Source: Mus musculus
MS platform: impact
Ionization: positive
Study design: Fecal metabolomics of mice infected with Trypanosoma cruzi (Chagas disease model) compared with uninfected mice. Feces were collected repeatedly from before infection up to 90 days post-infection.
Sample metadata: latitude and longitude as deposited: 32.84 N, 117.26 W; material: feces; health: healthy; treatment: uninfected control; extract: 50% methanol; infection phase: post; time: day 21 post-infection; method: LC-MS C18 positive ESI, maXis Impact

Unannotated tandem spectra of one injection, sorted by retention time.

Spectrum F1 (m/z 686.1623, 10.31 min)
[
    117.095[21]
    175.138[19]
    389.253[20]
    409.271[11]
    438.287[12]
    439.283[14]
    447.296[21]
    497.320[13]
    505.338[15]
    526.343[14]
    563.375[17]
    621.422[18]
    679.463[18]
    681.445[11]
    682.456[66]
    682.710[12]
    682.792[100]
    682.948[16]
    683.124[80]
    683.460[31]
    683.792[13]
    684.468[13]
]

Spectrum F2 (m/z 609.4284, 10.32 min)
[
    117.096[64]
    313.204[33]
    380.249[33]
    389.254[80]
    409.268[49]
    438.291[60]
    447.295[100]
    467.314[46]
    505.337[100]
    563.376[55]
]

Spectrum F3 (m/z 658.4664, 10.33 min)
[
    87.049[61]
    99.085[52]
    108.090[49]
    115.081[68]
    117.096[99]
    157.125[53]
    175.136[88]
    186.128[46]
    233.178[42]
    361.223[39]
    380.250[38]
    389.251[69]
    447.295[100]
    453.296[51]
    463.291[43]
    496.333[39]
    505.334[92]
    563.376[55]
    621.419[53]
    654.960[41]
    656.676[44]
    656.925[42]
]

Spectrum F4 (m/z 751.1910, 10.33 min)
[
    99.085[50]
    115.080[42]
    117.096[100]
    133.089[44]
    157.128[43]
    175.136[48]
    389.250[31]
    417.264[29]
    424.273[41]
    433.274[31]
    447.287[55]
    476.302[35]
    483.308[40]
    505.338[45]
    563.379[40]
    621.412[41]
    665.446[30]
    687.799[29]
    736.168[54]
    736.496[40]
    737.500[49]
    749.523[62]
]

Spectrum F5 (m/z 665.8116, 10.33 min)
[
    117.095[43]
    175.136[23]
    359.226[26]
    380.250[26]
    388.247[24]
    389.252[34]
    409.272[27]
    417.267[34]
    417.769[24]
    438.292[25]
    446.291[30]
    446.791[22]
    447.294[39]
    467.309[24]
    475.310[25]
    504.330[29]
    505.337[24]
    662.948[86]
    663.197[96]
    663.446[100]
    663.702[60]
    663.948[30]
]

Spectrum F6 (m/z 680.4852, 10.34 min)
[
    117.095[45]
    175.138[32]
    371.244[31]
    380.247[31]
    381.238[30]
    389.250[48]
    409.271[36]
    410.261[51]
    439.282[39]
    447.297[47]
    467.313[31]
    468.305[60]
    497.324[30]
    505.339[39]
    526.343[38]
    658.112[100]
    658.448[78]
    658.784[61]
    659.117[29]
    677.455[32]
    678.117[31]
    678.447[34]
]

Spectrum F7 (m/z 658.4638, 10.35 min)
[
    87.050[51]
    99.086[43]
    108.091[53]
    117.096[99]
    157.125[51]
    175.137[61]
    233.179[42]
    313.204[39]
    361.222[42]
    371.242[47]
    389.254[72]
    409.267[53]
    419.263[42]
    438.291[47]
    447.294[100]
    453.295[50]
    467.312[42]
    482.319[53]
    505.336[71]
    563.377[67]
    621.419[66]
    656.927[44]
]

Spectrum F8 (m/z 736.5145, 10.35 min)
[
    87.049[50]
    99.086[60]
    108.090[43]
    115.078[44]
    117.095[100]
    133.090[51]
    157.127[54]
    175.136[59]
    233.177[70]
    313.199[59]
    417.264[44]
    439.283[55]
    454.296[46]
    475.303[48]
    505.335[53]
    563.373[43]
    665.442[44]
    695.455[47]
    721.485[80]
    732.749[72]
    732.996[84]
    733.243[60]
]

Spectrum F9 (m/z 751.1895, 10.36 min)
[
    87.049[47]
    99.085[42]
    117.094[76]
    133.092[39]
    175.137[53]
    389.247[48]
    409.267[35]
    438.291[37]
    447.289[100]
    454.290[40]
    467.308[35]
    476.302[41]
    505.327[70]
    534.340[36]
    563.368[79]
    621.420[65]
    679.458[56]
    697.440[35]
    721.482[41]
    736.496[61]
    736.839[40]
    747.505[35]
]

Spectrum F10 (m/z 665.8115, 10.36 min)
[
    117.096[22]
    133.090[19]
    175.137[24]
    347.205[17]
    380.248[18]
    388.245[23]
    389.253[22]
    405.248[22]
    409.270[31]
    417.267[27]
    438.288[21]
    446.289[27]
    447.294[30]
    467.310[17]
    475.309[21]
    504.328[22]
    533.353[16]
    662.949[67]
    663.199[89]
    663.448[100]
    663.701[44]
    663.948[25]
]

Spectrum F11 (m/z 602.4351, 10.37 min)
[
    117.095[40]
    175.137[45]
    186.129[29]
    233.178[28]
    313.201[40]
    331.212[28]
    342.222[32]
    351.229[36]
    371.246[29]
    380.249[69]
    389.254[100]
    409.269[70]
    409.772[47]
    438.292[90]
    438.795[45]
    447.295[98]
    467.310[64]
    467.815[38]
    496.334[44]
    496.833[26]
    505.337[52]
    563.379[32]
]

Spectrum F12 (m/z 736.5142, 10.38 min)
[
    87.049[44]
    89.065[52]
    115.078[41]
    117.096[100]
    133.090[43]
    175.137[58]
    233.176[49]
    389.256[43]
    432.281[44]
    438.292[40]
    447.300[54]
    454.281[43]
    467.308[45]
    505.332[40]
    563.378[48]
    621.420[53]
    658.448[40]
    679.461[48]
    732.740[48]
    733.005[45]
    733.496[57]
]

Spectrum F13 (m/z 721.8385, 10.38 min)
[
    99.086[63]
    117.096[82]
    157.126[54]
    175.138[89]
    388.243[46]
    389.249[44]
    405.247[46]
    409.270[43]
    417.266[57]
    419.269[45]
    424.275[46]
    447.294[48]
    453.295[61]
    477.301[53]
    482.317[48]
    505.335[57]
    672.793[47]
    695.463[47]
    718.151[49]
    718.975[45]
    719.228[86]
    719.481[100]
]

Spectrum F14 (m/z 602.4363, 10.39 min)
[
    117.095[53]
    175.136[42]
    233.177[30]
    313.204[33]
    331.215[33]
    342.225[27]
    351.230[47]
    371.244[32]
    380.248[62]
    380.749[39]
    389.253[100]
    400.266[28]
    409.269[99]
    409.772[40]
    438.292[83]
    438.793[44]
    447.296[92]
    467.310[60]
    496.333[56]
    505.335[56]
    525.355[46]
    563.376[35]
]

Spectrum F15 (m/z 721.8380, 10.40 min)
[
    99.086[45]
    115.080[52]
    117.096[100]
    157.126[51]
    175.137[45]
    313.204[47]
    371.246[44]
    389.253[54]
    402.263[44]
    403.253[59]
    431.280[47]
    432.273[55]
    447.296[70]
    453.295[45]
    461.296[46]
    490.316[56]
    491.322[47]
    505.334[60]
    563.377[53]
    621.412[50]
    719.226[54]
    719.483[62]
]

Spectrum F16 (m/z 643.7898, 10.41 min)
[
    87.049[30]
    99.086[41]
    108.090[47]
    115.080[43]
    117.096[78]
    137.112[37]
    157.128[37]
    175.137[58]
    233.179[37]
    389.257[38]
    409.268[29]
    431.283[38]
    447.295[69]
    505.339[41]
    563.381[34]
    607.406[28]
    621.417[28]
    640.933[88]
    641.183[100]
    641.436[92]
    641.687[40]
    641.938[38]
]

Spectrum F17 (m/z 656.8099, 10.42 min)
[
    117.095[62]
    380.249[56]
    380.746[40]
    389.253[75]
    409.268[74]
    419.264[44]
    424.273[61]
    438.291[50]
    447.295[89]
    453.298[60]
    477.303[40]
    482.320[51]
    505.337[72]
    540.860[38]
    563.377[41]
    593.388[39]
    621.423[72]
    651.430[52]
    653.440[100]
    653.783[42]
    654.109[53]
    654.458[47]
]

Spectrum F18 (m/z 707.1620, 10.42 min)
[
    87.049[45]
    89.064[34]
    99.086[53]
    108.091[33]
    115.079[49]
    117.095[100]
    133.090[47]
    157.128[38]
    175.137[59]
    402.260[34]
    409.278[33]
    419.266[38]
    447.293[52]
    453.295[44]
    467.308[34]
    482.315[37]
    505.338[42]
    563.378[39]
    679.456[34]
    704.154[34]
    704.203[40]
    705.495[97]
]

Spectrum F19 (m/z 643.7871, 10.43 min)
[
    115.080[29]
    117.096[52]
    157.125[31]
    175.137[46]
    375.240[31]
    380.249[35]
    389.256[46]
    431.285[25]
    433.281[39]
    438.291[30]
    447.296[57]
    460.301[27]
    491.326[24]
    505.339[51]
    563.381[45]
    607.407[26]
    621.420[45]
    640.936[62]
    641.183[100]
    641.436[82]
    641.687[54]
    641.941[31]
]

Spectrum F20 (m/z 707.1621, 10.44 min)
[
    87.049[40]
    99.086[48]
    115.081[41]
    117.095[87]
    137.110[39]
    157.128[40]
    175.137[68]
    233.179[43]
    389.253[60]
    409.273[37]
    433.279[37]
    439.283[38]
    447.293[64]
    477.304[38]
    482.319[37]
    505.339[67]
    526.340[40]
    555.361[37]
    563.378[58]
    621.420[51]
    679.460[57]
    705.499[100]
]

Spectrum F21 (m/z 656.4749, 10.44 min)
[
    117.096[20]
    361.222[15]
    366.231[15]
    389.253[33]
    395.252[15]
    419.262[19]
    447.295[24]
    453.296[24]
    467.312[18]
    505.335[31]
    511.337[16]
    563.377[28]
    593.389[20]
    621.415[22]
    651.435[18]
    652.938[59]
    653.183[69]
    653.437[100]
    653.684[50]
    653.770[25]
    654.106[23]
    654.441[22]
]

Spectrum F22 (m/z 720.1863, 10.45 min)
[
    117.095[16]
    175.138[9]
    186.128[8]
    389.250[16]
    409.269[10]
    432.276[10]
    447.294[18]
    467.312[9]
    490.315[12]
    490.816[8]
    505.335[12]
    519.336[11]
    548.356[8]
    563.380[12]
    577.374[9]
    621.419[11]
    679.460[13]
    716.480[81]
    716.815[100]
    717.150[79]
    717.483[32]
    717.815[14]
]

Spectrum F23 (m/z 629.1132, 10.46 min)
[
    87.050[28]
    108.091[41]
    115.080[25]
    117.095[60]
    157.129[18]
    175.137[32]
    233.180[32]
    313.203[22]
    331.215[20]
    380.248[25]
    389.253[44]
    409.274[19]
    438.293[23]
    447.295[63]
    467.312[23]
    491.319[18]
    496.332[26]
    505.338[38]
    563.378[39]
    621.424[44]
    622.421[15]
    627.416[100]
]

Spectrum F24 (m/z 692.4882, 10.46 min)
[
    108.091[56]
    117.096[92]
    133.090[43]
    157.130[56]
    175.139[71]
    233.178[55]
    313.202[40]
    389.252[54]
    405.243[41]
    409.268[48]
    447.300[52]
    453.294[41]
    467.315[43]
    505.336[44]
    563.390[43]
    673.119[48]
    673.457[48]
    674.944[50]
    675.194[54]
    688.969[100]
    689.218[95]
    689.467[66]
]

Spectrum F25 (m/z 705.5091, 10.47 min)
[
    117.096[32]
    157.128[17]
    175.137[29]
    389.255[22]
    409.268[17]
    410.262[19]
    438.288[19]
    439.282[15]
    447.296[31]
    449.273[16]
    468.301[15]
    497.323[16]
    505.338[20]
    526.345[18]
    563.376[26]
    621.422[23]
    679.460[32]
    701.808[48]
    702.138[100]
    702.474[99]
    702.804[46]
    703.141[21]
]

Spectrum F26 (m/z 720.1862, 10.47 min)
[
    117.096[11]
    175.136[8]
    389.254[8]
    403.251[11]
    409.268[9]
    432.276[11]
    438.290[11]
    447.295[14]
    461.295[13]
    467.313[9]
    490.320[8]
    505.332[9]
    519.338[11]
    563.377[15]
    621.415[10]
    679.460[10]
    692.469[8]
    716.478[88]
    716.814[100]
    717.147[73]
    717.482[29]
    717.811[10]
]

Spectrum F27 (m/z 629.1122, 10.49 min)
[
    87.049[33]
    99.085[35]
    108.091[55]
    115.079[41]
    117.096[74]
    157.126[43]
    175.136[52]
    186.127[34]
    313.202[44]
    331.210[31]
    371.246[31]
    380.249[36]
    389.253[80]
    409.269[48]
    438.291[56]
    447.295[100]
    467.309[45]
    467.814[34]
    505.337[97]
    563.377[84]
    621.420[84]
    627.414[90]
]

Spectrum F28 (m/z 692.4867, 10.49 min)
[
    87.050[46]
    99.085[49]
    117.096[88]
    157.128[41]
    175.137[61]
    233.177[43]
    388.245[46]
    389.255[61]
    409.269[41]
    438.288[43]
    446.288[46]
    447.293[56]
    453.291[42]
    475.310[52]
    505.334[76]
    521.331[40]
    533.351[42]
    563.377[46]
    621.415[60]
    688.971[100]
    689.217[74]
    689.469[62]
]

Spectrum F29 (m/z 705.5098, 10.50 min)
[
    117.096[20]
    157.127[13]
    175.136[14]
    389.255[20]
    409.266[15]
    410.264[13]
    438.292[12]
    447.294[25]
    467.313[16]
    468.301[18]
    496.329[13]
    497.323[16]
    505.338[19]
    563.377[14]
    621.420[17]
    679.465[15]
    681.447[13]
    701.801[49]
    702.137[100]
    702.472[96]
    702.809[36]
    703.140[14]
]

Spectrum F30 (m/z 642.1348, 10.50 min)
[
    175.137[46]
    186.128[46]
    380.249[46]
    389.251[95]
    402.261[58]
    409.271[55]
    431.280[49]
    433.278[54]
    447.296[100]
    460.304[48]
    489.322[49]
    491.319[51]
    505.334[94]
    549.357[54]
    563.377[64]
    607.403[62]
    621.417[96]
    639.098[52]
    639.434[62]
]

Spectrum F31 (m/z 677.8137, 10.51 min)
[
    99.085[14]
    108.091[21]
    115.080[17]
    117.095[28]
    157.127[16]
    175.138[19]
    233.178[17]
    371.243[13]
    389.254[22]
    447.296[23]
    453.303[13]
    505.339[14]
    621.419[21]
    658.107[18]
    658.785[13]
    674.459[20]
    674.943[76]
    675.198[86]
    675.448[100]
    675.699[57]
    675.953[26]
    676.198[24]
]

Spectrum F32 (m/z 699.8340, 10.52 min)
[
    117.096[57]
    175.137[44]
    381.240[51]
    389.253[44]
    409.269[69]
    410.260[63]
    438.292[79]
    439.284[67]
    447.295[83]
    467.305[50]
    468.303[72]
    496.336[43]
    497.324[52]
    505.336[54]
    555.368[44]
    643.439[52]
    643.776[53]
    644.106[43]
    677.461[95]
    677.793[100]
    678.131[54]
    697.460[64]
]

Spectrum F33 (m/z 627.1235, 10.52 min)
[
    117.096[48]
    157.108[34]
    157.125[32]
    175.136[46]
    351.228[41]
    380.250[34]
    380.747[38]
    389.253[90]
    409.270[61]
    409.772[33]
    438.291[57]
    447.296[96]
    467.312[51]
    496.336[39]
    496.833[28]
    505.338[100]
    525.352[30]
    563.378[83]
    621.420[90]
    622.421[44]
    624.084[37]
    624.426[53]
]

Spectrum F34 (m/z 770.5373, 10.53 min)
[
    87.048[46]
    99.086[63]
    115.079[54]
    117.094[76]
    157.125[41]
    233.177[35]
    389.246[47]
    396.248[40]
    409.271[40]
    453.297[40]
    461.295[34]
    476.795[40]
    505.328[44]
    563.377[35]
    621.419[34]
    679.466[37]
    692.141[99]
    692.466[100]
    706.818[41]
    755.510[55]
    768.528[35]
    769.018[79]
]

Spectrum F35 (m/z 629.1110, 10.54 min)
[
    117.096[56]
    313.201[42]
    380.249[48]
    389.253[93]
    409.270[45]
    438.290[66]
    447.295[100]
    467.311[53]
    496.330[39]
    505.336[85]
    525.355[42]
    563.379[65]
    621.419[80]
    622.421[39]
]

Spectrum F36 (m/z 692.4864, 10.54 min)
[
    117.097[49]
    175.137[50]
    388.246[48]
    389.254[62]
    405.250[38]
    417.266[49]
    438.296[46]
    446.288[54]
    447.297[67]
    475.310[58]
    504.330[43]
    505.339[54]
    563.374[54]
    621.421[61]
    679.461[69]
    688.965[100]
    689.219[53]
    689.464[46]
]

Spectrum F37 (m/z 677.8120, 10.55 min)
[
    108.090[26]
    115.079[24]
    117.096[51]
    157.125[31]
    175.138[25]
    233.179[23]
    389.256[29]
    409.269[37]
    424.279[29]
    438.293[37]
    447.295[36]
    453.292[24]
    482.322[26]
    505.335[43]
    511.337[31]
    563.378[27]
    621.421[25]
    651.432[22]
    674.943[61]
    675.197[97]
    675.447[100]
    675.698[64]
]

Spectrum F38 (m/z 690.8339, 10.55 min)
[
    117.095[20]
    157.126[20]
    380.251[19]
    389.254[31]
    405.249[23]
    417.269[23]
    446.291[31]
    447.295[34]
    475.311[22]
    504.331[27]
    505.336[28]
    563.380[26]
    621.421[23]
    679.464[23]
    687.129[38]
    687.461[83]
    687.798[67]
    688.132[26]
    688.465[79]
    688.718[100]
    688.968[93]
    689.222[56]
]

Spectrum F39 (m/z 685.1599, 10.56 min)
[
    117.095[66]
    175.138[56]
    359.228[57]
    380.251[46]
    388.248[65]
    389.253[85]
    405.246[64]
    409.273[68]
    417.266[86]
    438.291[88]
    446.286[100]
    447.293[98]
    463.292[52]
    467.312[65]
    475.311[53]
    496.333[45]
    504.327[64]
    505.338[61]
    533.351[61]
    563.379[56]
    629.099[43]
    679.464[49]
]

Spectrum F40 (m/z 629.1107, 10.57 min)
[
    117.095[43]
    175.137[40]
    380.249[41]
    389.254[80]
    409.269[71]
    438.291[59]
    438.794[42]
    447.296[100]
    467.312[56]
    505.337[86]
    563.376[78]
    621.418[89]
]

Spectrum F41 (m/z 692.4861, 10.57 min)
[
    117.096[35]
    388.245[34]
    389.252[44]
    409.271[37]
    417.267[59]
    438.290[58]
    446.289[45]
    447.296[54]
    475.311[48]
    504.326[46]
    505.338[51]
    533.351[48]
    563.379[51]
    677.463[42]
    679.469[46]
    688.968[77]
    689.221[82]
    689.461[100]
    689.705[55]
    689.961[55]
]

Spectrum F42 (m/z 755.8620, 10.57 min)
[
    99.086[86]
    108.091[60]
    115.079[63]
    117.096[100]
    133.090[56]
    157.127[73]
    175.136[96]
    313.199[64]
    395.253[51]
    424.277[56]
    447.299[51]
    453.290[55]
    467.311[49]
    468.301[61]
    497.324[53]
    677.468[78]
    677.797[72]
    711.964[48]
    737.498[68]
    740.852[49]
    741.177[49]
    753.500[62]
]

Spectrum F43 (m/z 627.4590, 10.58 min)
[
    117.095[38]
    175.139[37]
    313.200[38]
    351.226[36]
    371.241[34]
    380.249[54]
    389.254[98]
    409.268[68]
    429.286[28]
    438.289[67]
    438.793[30]
    447.297[100]
    448.301[38]
    467.312[53]
    496.335[36]
    505.338[90]
    563.378[76]
    621.421[80]
    622.424[32]
    624.430[38]
]

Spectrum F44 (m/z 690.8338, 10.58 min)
[
    389.257[13]
    409.269[17]
    417.267[15]
    438.291[16]
    446.288[18]
    447.295[25]
    463.287[14]
    467.310[15]
    475.307[17]
    504.331[13]
    505.335[18]
    563.375[17]
    621.420[13]
    679.459[18]
    687.124[51]
    687.460[78]
    687.797[59]
    688.133[26]
    688.464[67]
    688.717[100]
    688.966[77]
    689.218[46]
]

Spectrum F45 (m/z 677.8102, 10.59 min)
[
    117.096[60]
    175.138[55]
    389.254[56]
    424.275[62]
    438.288[56]
    447.295[100]
    453.297[58]
    477.306[57]
    482.320[49]
    511.339[51]
    563.376[63]
    621.418[51]
    651.434[53]
    674.948[95]
    675.197[59]
    675.445[93]
]

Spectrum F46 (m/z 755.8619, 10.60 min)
[
    99.085[67]
    117.096[100]
    157.125[61]
    389.255[70]
    402.262[46]
    409.269[58]
    425.268[54]
    447.296[47]
    454.288[53]
    460.301[47]
    467.307[52]
    512.324[61]
    541.344[61]
    621.420[64]
    677.459[89]
    677.791[77]
    678.131[54]
    679.461[59]
    711.450[44]
    737.503[48]
    740.841[65]
    741.172[83]
]

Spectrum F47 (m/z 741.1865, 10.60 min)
[
    99.084[71]
    117.095[95]
    157.126[57]
    409.267[61]
    410.763[55]
    447.296[73]
    461.301[65]
    467.310[57]
    475.309[73]
    505.334[94]
    519.842[55]
    533.352[75]
    621.419[72]
    677.796[72]
    679.462[62]
    692.801[78]
    695.460[61]
    726.491[54]
    737.498[93]
    738.510[93]
    739.255[89]
    739.498[100]
]

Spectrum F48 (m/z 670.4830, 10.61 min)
[
    117.095[64]
    175.137[41]
    361.223[48]
    366.232[44]
    380.249[56]
    389.253[50]
    395.257[63]
    409.269[58]
    419.263[39]
    424.276[84]
    424.774[35]
    438.293[77]
    447.298[60]
    453.295[100]
    453.800[34]
    467.312[53]
    477.309[42]
    482.317[68]
    496.333[45]
    505.337[42]
    511.338[42]
    540.360[41]
]

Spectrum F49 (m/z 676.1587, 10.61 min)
[
    117.095[60]
    175.136[58]
    361.222[76]
    389.255[98]
    409.270[72]
    419.264[68]
    424.280[62]
    438.295[73]
    447.297[99]
    453.300[88]
    477.307[57]
    496.333[51]
    505.336[93]
    511.341[60]
    563.379[62]
    593.389[57]
    621.416[82]
    651.431[51]
    673.131[55]
    673.464[93]
    673.711[100]
    673.963[80]
]

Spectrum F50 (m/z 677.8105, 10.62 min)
[
    117.095[60]
    175.137[61]
    389.253[74]
    438.291[64]
    447.295[100]
    453.299[61]
    505.337[67]
    511.337[63]
    563.377[81]
    621.419[70]
    674.940[70]
    675.191[70]
    675.447[72]
]

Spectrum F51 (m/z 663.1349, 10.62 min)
[
    115.081[44]
    117.096[96]
    157.127[42]
    175.138[87]
    331.212[41]
    371.241[45]
    380.247[56]
    389.255[65]
    402.259[62]
    431.281[54]
    433.277[47]
    438.291[47]
    447.296[96]
    460.806[43]
    467.312[44]
    489.321[51]
    491.322[66]
    505.337[58]
    549.364[48]
    563.379[67]
    621.419[60]
    661.472[100]
]

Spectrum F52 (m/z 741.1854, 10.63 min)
[
    99.086[56]
    117.095[71]
    157.127[69]
    186.128[59]
    389.253[82]
    438.291[63]
    447.294[73]
    461.293[83]
    519.335[59]
    563.374[51]
    621.419[54]
    679.459[58]
    725.472[53]
    726.157[64]
    737.502[100]
    738.511[59]
    739.494[64]
]

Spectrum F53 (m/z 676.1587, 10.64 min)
[
    117.094[69]
    380.251[76]
    389.254[97]
    409.269[64]
    419.264[71]
    433.282[63]
    438.288[100]
    447.293[87]
    453.298[62]
    467.313[78]
    477.306[71]
    505.334[95]
    511.333[66]
    563.378[69]
    621.415[100]
    651.431[83]
    672.783[68]
    673.122[87]
    673.455[86]
    673.711[90]
    673.960[73]
    674.211[64]
]

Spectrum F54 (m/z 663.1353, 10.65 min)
[
    117.095[86]
    175.136[76]
    389.251[80]
    402.263[55]
    409.271[68]
    431.282[100]
    433.278[89]
    447.295[89]
    460.302[66]
    489.321[83]
    505.337[91]
    563.377[77]
    621.416[87]
    661.462[64]
]

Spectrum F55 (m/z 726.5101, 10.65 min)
[
    99.085[50]
    117.095[100]
    157.129[39]
    175.137[62]
    388.244[40]
    389.253[53]
    405.250[40]
    419.266[40]
    439.281[44]
    447.291[54]
    453.797[39]
    468.300[51]
    475.310[40]
    496.337[44]
    497.319[40]
    677.454[58]
    679.459[44]
    706.813[44]
    707.136[40]
    723.482[73]
    724.499[61]
    724.989[58]
]

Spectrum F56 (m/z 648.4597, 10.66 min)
[
    87.049[31]
    108.091[48]
    115.080[35]
    117.095[50]
    137.111[40]
    175.137[43]
    233.177[39]
    313.197[55]
    371.238[33]
    380.246[42]
    389.245[43]
    409.271[62]
    438.290[49]
    447.295[97]
    467.309[37]
    496.333[42]
    505.330[72]
    563.377[41]
    621.421[69]
    628.764[87]
    629.094[100]
    629.431[55]
]

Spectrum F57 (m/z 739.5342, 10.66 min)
[
    374.231[10]
    403.249[10]
    432.272[11]
    447.292[13]
    461.295[11]
    490.311[13]
    497.315[11]
    505.336[11]
    519.337[13]
    548.358[16]
    563.370[11]
    621.424[10]
    679.457[15]
    735.825[96]
    735.999[12]
    736.156[100]
    736.243[23]
    736.494[78]
    736.746[11]
    736.824[30]
    737.161[14]
    737.499[27]
]

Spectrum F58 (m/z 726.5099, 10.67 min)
[
    117.096[98]
    175.136[60]
    446.286[66]
    447.294[90]
    468.301[100]
    496.333[62]
    526.343[64]
    555.361[64]
    584.385[64]
    621.418[89]
    679.456[71]
    723.485[69]
    724.992[70]
]

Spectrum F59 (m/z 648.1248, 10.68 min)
[
    108.091[39]
    115.081[36]
    117.096[64]
    157.108[49]
    175.136[64]
    313.200[37]
    351.232[33]
    380.256[47]
    389.252[92]
    409.269[53]
    409.771[38]
    438.290[84]
    447.292[100]
    467.310[72]
    467.815[36]
    496.333[60]
    496.838[35]
    505.339[71]
    563.379[83]
    621.420[70]
    628.772[46]
    629.099[43]
]

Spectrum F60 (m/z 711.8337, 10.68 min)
[
    99.085[42]
    117.096[69]
    157.127[50]
    175.137[43]
    233.178[33]
    389.258[36]
    409.271[34]
    424.279[35]
    431.279[30]
    447.295[33]
    467.309[35]
    504.327[39]
    505.336[33]
    563.375[43]
    621.420[40]
    662.787[34]
    692.138[31]
    692.474[52]
    692.804[31]
    709.478[41]
    709.986[95]
    710.234[100]
]

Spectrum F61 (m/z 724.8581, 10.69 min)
[
    117.095[15]
    380.247[16]
    381.240[17]
    389.253[23]
    391.230[15]
    439.281[21]
    439.781[20]
    447.295[22]
    468.303[20]
    475.310[15]
    497.323[22]
    526.343[23]
    563.375[20]
    679.463[19]
    721.149[93]
    721.244[24]
    721.489[100]
    721.743[29]
    721.822[70]
    721.990[15]
    722.152[45]
    722.485[44]
]

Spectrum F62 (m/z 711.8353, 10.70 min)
[
    108.089[30]
    115.080[30]
    117.096[41]
    157.125[31]
    175.138[31]
    389.256[40]
    409.269[43]
    438.290[32]
    446.288[41]
    447.296[46]
    467.307[31]
    496.330[29]
    505.334[34]
    533.349[30]
    621.421[40]
    662.787[29]
    663.113[43]
    679.459[37]
    695.458[31]
    709.478[31]
    709.985[60]
    710.237[100]
]

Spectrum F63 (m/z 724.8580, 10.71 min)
[
    117.095[13]
    381.237[12]
    389.255[14]
    391.228[12]
    409.269[14]
    410.262[12]
    439.282[20]
    447.295[18]
    468.300[19]
    497.325[22]
    497.824[12]
    526.347[13]
    563.379[14]
    663.120[13]
    679.459[20]
    681.446[12]
    721.150[74]
    721.242[18]
    721.484[100]
    721.821[62]
    722.155[34]
    722.477[18]
]
